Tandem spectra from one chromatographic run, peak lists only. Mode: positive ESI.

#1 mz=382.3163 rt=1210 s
strong (>30%): 103.0702 175.0441 337.3120
medium (5-30%): 153.0468 322.1173 346.3297 364.2555 365.2589
weak (<5%): 319.0667 347.2782

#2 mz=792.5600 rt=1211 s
strong (>30%): 607.6194
medium (5-30%): 605.5989 606.5978 651.5775
weak (<5%): 774.5139

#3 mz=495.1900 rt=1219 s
strong (>30%): 439.1188
medium (5-30%): 369.1759 440.1446 476.8016 477.4822
weak (<5%): 435.3540 449.3702 450.3644 451.3779

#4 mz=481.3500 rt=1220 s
strong (>30%): 104.1070 181.0258 184.0731 481.3478
medium (5-30%): 105.1103 124.9997 182.0290 185.0768 240.0995 241.1024

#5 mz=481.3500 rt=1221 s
strong (>30%): 421.2542 463.3013
medium (5-30%): 272.9903 274.0367 275.0666 340.3533 418.3020 425.1454 436.3411 464.3694

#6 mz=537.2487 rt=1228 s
strong (>30%): 149.0448 281.0512 282.0515 299.0618 300.0622 321.0294 377.0913 416.0369
medium (5-30%): 345.9758 415.0356

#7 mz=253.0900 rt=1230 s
strong (>30%): 195.1044 210.9409 235.1627
medium (5-30%): 169.0795 177.0235 193.1522 197.1189 207.2056 217.1400 236.1707

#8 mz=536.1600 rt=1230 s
strong (>30%): 149.0448 281.0511 299.0617 415.0364
medium (5-30%): 173.0807 221.0840 223.0634 341.0177 344.9761 359.0282

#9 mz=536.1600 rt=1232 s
strong (>30%): 503.0917 519.1186
medium (5-30%): 281.0300 364.2071 518.1877

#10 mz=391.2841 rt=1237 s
strong (>30%): 113.0292 148.9411 279.0920
medium (5-30%): 167.0307 261.0931 373.3032

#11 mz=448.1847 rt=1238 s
strong (>30%): 372.0783 404.1089
medium (5-30%): 243.0173 371.1858 393.0840 403.2331 431.2679
weak (<5%): 361.2437 432.1806 433.1497

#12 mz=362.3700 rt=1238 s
strong (>30%): 362.3687
medium (5-30%): 119.0854 120.0888 241.2717
weak (<5%): 121.0920 240.2683 242.2748 243.2868 244.2912

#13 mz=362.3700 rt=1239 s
strong (>30%): 241.2737 362.3658
medium (5-30%): 119.0468 120.0553 240.2743 242.2667 243.2654 299.2458 344.2719
weak (<5%): 121.1390

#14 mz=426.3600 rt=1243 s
strong (>30%): 367.2523 381.2939 426.3570
medium (5-30%): 247.2514 255.1040 265.2468 269.2007 283.2162 408.2668 409.3313

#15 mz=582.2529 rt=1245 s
strong (>30%): 377.0915 433.1538
medium (5-30%): 244.9973 321.0285

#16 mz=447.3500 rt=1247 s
strong (>30%): 141.0580 289.0371 307.1649 429.3049 431.1080
medium (5-30%): 99.0365 387.0440 391.1313 402.1873 430.4590

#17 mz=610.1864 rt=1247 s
strong (>30%): 221.0840 285.0093 355.0693
medium (5-30%): 149.0447 239.0945 266.9989 281.0511 299.0615 400.9843 415.0360

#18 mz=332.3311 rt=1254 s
strong (>30%): 119.0876 269.1535 287.1691 290.3391 314.2373
medium (5-30%): 169.1329 212.2606 253.9499 297.2038 315.2021

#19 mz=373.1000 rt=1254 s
strong (>30%): 283.2631
medium (5-30%): 284.2664 287.0062 357.0670
weak (<5%): 285.0097

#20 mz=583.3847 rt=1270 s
strong (>30%): 219.1339 220.1268
medium (5-30%): 567.4666
weak (<5%): 371.2050 511.3028 566.4504

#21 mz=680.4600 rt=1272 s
strong (>30%): 622.4469
medium (5-30%): 495.4246 621.2715 636.4811 662.4656
weak (<5%): 635.4600 663.4323

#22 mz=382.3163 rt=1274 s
strong (>30%): 103.0665 175.0779 337.3026 364.3031
medium (5-30%): 319.3016 336.1925 346.3913 365.2085
weak (<5%): 324.3186 350.3635

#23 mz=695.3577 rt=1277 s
strong (>30%): 510.5279 597.6417 610.3274 677.5317 686.2900
medium (5-30%): 184.0270 552.6393 635.4075 637.4707 676.5839

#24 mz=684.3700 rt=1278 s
strong (>30%): 225.0427 341.0182 355.0692 359.0281 582.2452 583.2480
medium (5-30%): 149.0448 221.0836 285.0100 639.3118

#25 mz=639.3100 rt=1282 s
strong (>30%): 582.3903 583.2726
medium (5-30%): 581.4133 584.0361
weak (<5%): 526.2409

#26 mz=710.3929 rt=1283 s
strong (>30%): 637.2737 669.2603 692.4373
medium (5-30%): 525.5032 622.5259 647.7715 650.4187 665.5449 666.4580 693.4742

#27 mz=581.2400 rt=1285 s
strong (>30%): 393.0876 525.1813 581.2441
medium (5-30%): 337.0250 469.1187 526.1852
weak (<5%): 147.1173 239.0475 394.0911 470.1220

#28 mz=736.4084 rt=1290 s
strong (>30%): 719.0239
medium (5-30%): 183.9615 184.9554 551.5903 637.4070

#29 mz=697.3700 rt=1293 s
strong (>30%): 637.4217
medium (5-30%): 512.4708 573.6188 599.6058 638.4407 639.5235 653.6467 661.6465 662.7589 679.3904

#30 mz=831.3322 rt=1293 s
strong (>30%): 116.9679 184.0730 195.0358
medium (5-30%): 185.0756 207.9986 260.2400 469.1010 525.1616 526.1719
weak (<5%): 535.7330

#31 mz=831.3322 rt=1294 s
strong (>30%): 194.9580
medium (5-30%): 184.0329 645.7416 646.7305 659.4039 743.5337 786.5743 812.7139 813.6536
weak (<5%): 744.5056

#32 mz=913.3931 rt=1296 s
strong (>30%): 653.6438 695.7632 727.5856 728.6667 826.5770 895.5431
medium (5-30%): 617.6932 659.4861 828.9318 856.7931

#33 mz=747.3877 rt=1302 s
strong (>30%): 184.0731
medium (5-30%): 185.0773 463.2217 465.2321 581.2200 662.2998
weak (<5%): 272.3244 423.9958 520.9605 553.7526

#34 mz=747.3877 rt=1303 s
strong (>30%): 184.0765 606.6702 649.6552 662.4270 729.5081 730.5555
medium (5-30%): 463.3571 659.4066 684.4220 702.6515

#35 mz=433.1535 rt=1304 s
strong (>30%): 320.9997 335.2029 377.1196
medium (5-30%): 215.1222 223.0627 244.9557 271.2053 279.1310 322.9336 415.3892

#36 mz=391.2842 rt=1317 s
strong (>30%): 113.0573 148.9491 279.0783
medium (5-30%): 166.9534 251.0255 261.1217 345.9692 373.2901

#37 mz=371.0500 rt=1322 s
strong (>30%): 195.0358
medium (5-30%): 116.9680 268.9496 310.9967 329.0072 371.0543
weak (<5%): 106.0863 353.0435

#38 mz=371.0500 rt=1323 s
strong (>30%): 259.1224 328.9657 355.0821
medium (5-30%): 129.0484 146.9500 194.9828 241.1330 294.9782 311.0909 353.0685

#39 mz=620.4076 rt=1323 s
strong (>30%): 185.0978 576.4189
medium (5-30%): 261.1054 517.3455
weak (<5%): 127.0324 135.0804 391.3205

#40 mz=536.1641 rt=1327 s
strong (>30%): 149.0448 281.0511 299.0617 344.9761
medium (5-30%): 167.0553 184.0732 221.0841 326.9656 359.0282 415.0366

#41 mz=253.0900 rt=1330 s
strong (>30%): 195.0723 210.9434 235.1801
medium (5-30%): 109.1503 169.0822 179.0108 193.1342 197.0938 207.2522 217.1116

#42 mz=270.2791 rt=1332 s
strong (>30%): 158.1202 252.1431 253.2365
medium (5-30%): 210.0238 234.2325 235.2101
weak (<5%): 228.0839

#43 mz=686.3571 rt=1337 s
strong (>30%): 429.0855 430.1262 431.1228 669.3806
medium (5-30%): 341.0606 343.0460 355.1385 357.1212 546.3940 668.2869

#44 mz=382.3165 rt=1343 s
strong (>30%): 103.0576 175.0694 337.2191
medium (5-30%): 364.2687 365.3253
weak (<5%): 322.2625 340.1917

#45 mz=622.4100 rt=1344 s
strong (>30%): 185.0978 186.1017 187.0935
medium (5-30%): 135.0802 184.0731 578.4198
weak (<5%): 126.0245 128.0203

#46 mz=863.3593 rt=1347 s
strong (>30%): 116.9679 195.0357
medium (5-30%): 207.9976

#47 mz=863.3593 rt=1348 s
strong (>30%): 669.3425
medium (5-30%): 194.9501 678.6193 776.6483
weak (<5%): 656.6830 670.0284 775.5930 845.6770

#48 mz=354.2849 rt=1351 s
strong (>30%): 103.0677 175.0941 337.2559
medium (5-30%): 309.2392 336.3508
weak (<5%): 318.3638 319.3804

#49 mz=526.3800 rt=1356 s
strong (>30%): 104.1070 184.0732 185.0769
medium (5-30%): 105.1103 186.0776 508.3661 526.3769

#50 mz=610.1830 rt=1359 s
strong (>30%): 355.0696
medium (5-30%): 149.0448 184.0731 221.0840 239.0945 281.0511 285.0096 299.0618 400.9845 415.0363

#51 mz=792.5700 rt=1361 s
strong (>30%): 607.5840
medium (5-30%): 605.5499 606.6694 651.4874
weak (<5%): 774.5308

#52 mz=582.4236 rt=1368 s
strong (>30%): 524.4110 526.2077
medium (5-30%): 371.2096 441.4409 519.2767 525.2881 527.2343 537.5367 564.4606 565.4960

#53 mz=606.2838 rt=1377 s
strong (>30%): 321.9192 588.3422
medium (5-30%): 265.2062 324.0223 364.2772 516.2747 546.3628 548.4684 587.7188 589.2820

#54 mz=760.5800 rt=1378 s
strong (>30%): 183.9752 575.5203
medium (5-30%): 280.9713 283.0663 431.1067 504.1302 505.2656 702.4548 742.5461 743.5093

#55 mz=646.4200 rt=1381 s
strong (>30%): 185.0978 602.4341
medium (5-30%): 104.1070 226.0138 305.9803 506.3597 646.4237
weak (<5%): 135.0803 288.9774

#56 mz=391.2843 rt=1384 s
strong (>30%): 113.0642 148.9407 279.1064
medium (5-30%): 166.9442 195.0363 261.0721 373.3412
weak (<5%): 133.0168 251.1381 285.2471

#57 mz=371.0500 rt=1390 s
strong (>30%): 195.0357
medium (5-30%): 116.9679 268.9495 310.9966 329.0072 371.0542
weak (<5%): 353.0435

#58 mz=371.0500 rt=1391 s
strong (>30%): 259.0988 328.9886
medium (5-30%): 128.9611 146.9748 195.0070 241.0830 294.9713 311.1069 353.1054 355.0581

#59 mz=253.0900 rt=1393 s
strong (>30%): 195.0154 210.9514 235.1246
medium (5-30%): 123.1458 151.0959 175.0811 193.1323 207.2121 217.1529 236.1180

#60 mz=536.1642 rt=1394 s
strong (>30%): 149.0448 281.0512 299.0618 344.9763
medium (5-30%): 167.0553 221.0841 326.9657 341.0177 359.0287 415.0366

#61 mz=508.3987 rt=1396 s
strong (>30%): 445.2578
medium (5-30%): 307.1276 367.3270 463.3312 490.3756

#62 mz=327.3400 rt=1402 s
strong (>30%): 98.9842 174.9920
weak (<5%): 251.0003

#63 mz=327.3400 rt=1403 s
strong (>30%): 250.9743
medium (5-30%): 174.9401 267.1854 309.2165 310.2425
weak (<5%): 253.2327 281.6979 285.0900

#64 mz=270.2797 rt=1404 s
strong (>30%): 252.1404 253.1648
medium (5-30%): 158.1828 210.1081 214.1615 225.0224 234.2559 235.1343
weak (<5%): 213.1000 229.2023

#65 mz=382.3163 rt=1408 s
strong (>30%): 103.0433 175.1018
medium (5-30%): 337.2580 364.2155 365.3251
weak (<5%): 294.2494 322.2614 346.2335

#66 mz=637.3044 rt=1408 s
strong (>30%): 525.1789 581.2419
medium (5-30%): 184.0729 337.0230 393.0861 637.3045
weak (<5%): 469.1168

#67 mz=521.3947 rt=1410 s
strong (>30%): 503.3081 504.3299
medium (5-30%): 460.7926 461.5580 463.1167 465.4518 475.6524 476.3210 486.4348 505.3878

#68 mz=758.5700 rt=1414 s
strong (>30%): 184.0330 281.0340 429.0884 503.1371
medium (5-30%): 282.0262 355.1495 504.1271 573.6523 699.4926 740.5206

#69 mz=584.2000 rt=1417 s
strong (>30%): 371.0760 373.0743
medium (5-30%): 372.0907 521.1682
weak (<5%): 223.0166 357.0507 539.3748 566.3933

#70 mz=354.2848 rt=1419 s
strong (>30%): 103.0405 175.0392 337.2025
medium (5-30%): 266.9285 336.3984
weak (<5%): 309.2237

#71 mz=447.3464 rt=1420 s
strong (>30%): 141.0057 289.1356 307.1322 429.2910 431.0772
medium (5-30%): 99.0849 387.2275 390.8790 402.1700 430.4068

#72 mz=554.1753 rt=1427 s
strong (>30%): 509.3388 537.4097
medium (5-30%): 473.3988 491.4552 508.5704 535.5896 536.3799
weak (<5%): 327.1804 371.1467 490.5656

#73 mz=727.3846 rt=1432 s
strong (>30%): 629.5889 667.5458 669.4368 709.3828
medium (5-30%): 196.1499 597.6475 607.8291 664.5415 668.5155 682.3796

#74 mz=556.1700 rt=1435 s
strong (>30%): 493.3804 511.3400 538.4391 539.5031
medium (5-30%): 313.1381 475.3447 496.3018 498.5139 510.3819 537.4452

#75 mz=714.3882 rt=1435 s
strong (>30%): 181.0258 313.1198 369.1827 557.2056 613.2681
medium (5-30%): 184.0732 189.0315 245.0936 283.1093 669.3308

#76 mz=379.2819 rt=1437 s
strong (>30%): 361.3139
medium (5-30%): 228.9817 316.3528 319.1497 321.1779 334.2448 337.2095 343.2349 351.3116 362.3098

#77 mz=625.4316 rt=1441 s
strong (>30%): 219.1094 580.5100 607.3567 608.3401
medium (5-30%): 195.0707 369.2827 440.4306 562.3951 565.1533 567.3332

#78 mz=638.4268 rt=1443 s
strong (>30%): 583.3060 594.5129 621.3567
medium (5-30%): 383.2118 576.5713 580.7923 581.7124 582.3693 593.5845 622.4595

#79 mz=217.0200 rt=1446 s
strong (>30%): 155.0933 157.0562 173.1045 176.0116 199.1286
medium (5-30%): 158.0667 159.0584 161.2018 175.0798 200.0625

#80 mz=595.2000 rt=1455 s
strong (>30%): 488.2201 535.4216 537.4641 550.5132 576.8973 577.5262
medium (5-30%): 483.3817 519.3670 559.2723 578.4155

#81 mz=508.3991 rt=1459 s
strong (>30%): 307.1211 445.2441 463.3187
medium (5-30%): 490.2807
weak (<5%): 445.8552

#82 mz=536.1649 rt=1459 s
strong (>30%): 149.0448 281.0510 299.0616 415.0364
medium (5-30%): 167.0553 221.0840 223.0632 341.0178 344.9759 359.0283

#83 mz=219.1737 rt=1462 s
strong (>30%): 135.0332 145.1369 159.0595 163.1896 177.1505 178.0474
medium (5-30%): 95.1193 149.1379 159.8679 203.1010

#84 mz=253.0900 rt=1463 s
strong (>30%): 194.9920 210.9956 235.1765
medium (5-30%): 169.0802 193.0503 197.1441 207.2524 217.1379
weak (<5%): 165.2088 225.1670

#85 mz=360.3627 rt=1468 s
strong (>30%): 240.2105 297.1024 315.1735 342.2054 343.1379
medium (5-30%): 119.1088 268.2979 300.1229 318.0673 319.1135

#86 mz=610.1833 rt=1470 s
strong (>30%): 149.0448 221.0842 281.0512 285.0096 299.0616 355.0696
medium (5-30%): 239.0945 266.9986 400.9841 418.9945

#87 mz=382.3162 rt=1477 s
strong (>30%): 103.0276 175.0466 364.2742
medium (5-30%): 322.1415 336.3505 337.2694 346.2555 365.2599
weak (<5%): 323.2704 338.1175

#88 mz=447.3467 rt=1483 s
strong (>30%): 141.0234 289.0120 431.1779
medium (5-30%): 85.1224 307.1475 384.1663 391.1820 402.2574 429.3027 447.3426

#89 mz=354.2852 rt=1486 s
strong (>30%): 103.0647 175.0883 337.2372
medium (5-30%): 336.2313
weak (<5%): 266.9368 309.2455

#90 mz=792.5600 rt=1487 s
strong (>30%): 607.6924
medium (5-30%): 605.6271 606.6139 651.6191 774.5825 783.8171 792.5654

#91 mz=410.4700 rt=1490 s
strong (>30%): 216.9778
medium (5-30%): 328.2839 350.2714 365.2508 392.2694 393.2567
weak (<5%): 141.1063 347.2711 369.0963

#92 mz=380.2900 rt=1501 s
strong (>30%): 268.1256 324.1770 339.1270
medium (5-30%): 269.1763 321.1906 325.1821 335.3005 362.2609 363.1877
weak (<5%): 212.0591

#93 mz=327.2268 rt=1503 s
strong (>30%): 250.9537
medium (5-30%): 175.0334 253.1339 267.0896 284.8965 309.2468
weak (<5%): 251.7949 264.2166 282.1549 310.2781

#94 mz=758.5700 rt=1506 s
strong (>30%): 183.9839 281.0015 429.1609 503.1329
medium (5-30%): 282.0439 340.9321 355.1713 504.0747 699.5287 740.6045

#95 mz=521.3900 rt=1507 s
strong (>30%): 238.9666 327.2507 461.2908 476.3342 503.3944 504.3675
medium (5-30%): 445.0769 463.3505 475.3069 502.7234

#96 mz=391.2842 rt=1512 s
strong (>30%): 113.0770 148.9761 279.1230
medium (5-30%): 166.9639 261.1350 373.2728
weak (<5%): 335.0630

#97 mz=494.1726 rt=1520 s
strong (>30%): 449.2506 476.4234
medium (5-30%): 307.1232 420.2767 431.2296 434.2992 445.1667 448.0872 475.5748 477.4303

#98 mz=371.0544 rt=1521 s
strong (>30%): 328.9517 355.0457
medium (5-30%): 128.9711 147.0492 195.0457 241.1103 259.1487 294.9494 311.1105 353.0130

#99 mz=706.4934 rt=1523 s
strong (>30%): 184.0292 648.4681 662.5543
medium (5-30%): 521.4160 643.5370 646.5179 647.7122 649.4287 661.6266 688.4747

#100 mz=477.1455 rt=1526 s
strong (>30%): 459.3571 460.2737
medium (5-30%): 341.3146 396.4505 403.2469 417.2513 419.3082 432.1958 441.3054 458.3388

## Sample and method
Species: Mus musculus
Acquired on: LTQ Orbitrap Velos
Study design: Mouse lungs were collected after infection with wild-type H7N9 influenza virus, mutant H7N9 viruses or mock inoculum. Lipidomics was measured at 1, 2, 4 and 7 days post infection to follow the host lipid response over time.
Time: 2 days
Material: lung
Method: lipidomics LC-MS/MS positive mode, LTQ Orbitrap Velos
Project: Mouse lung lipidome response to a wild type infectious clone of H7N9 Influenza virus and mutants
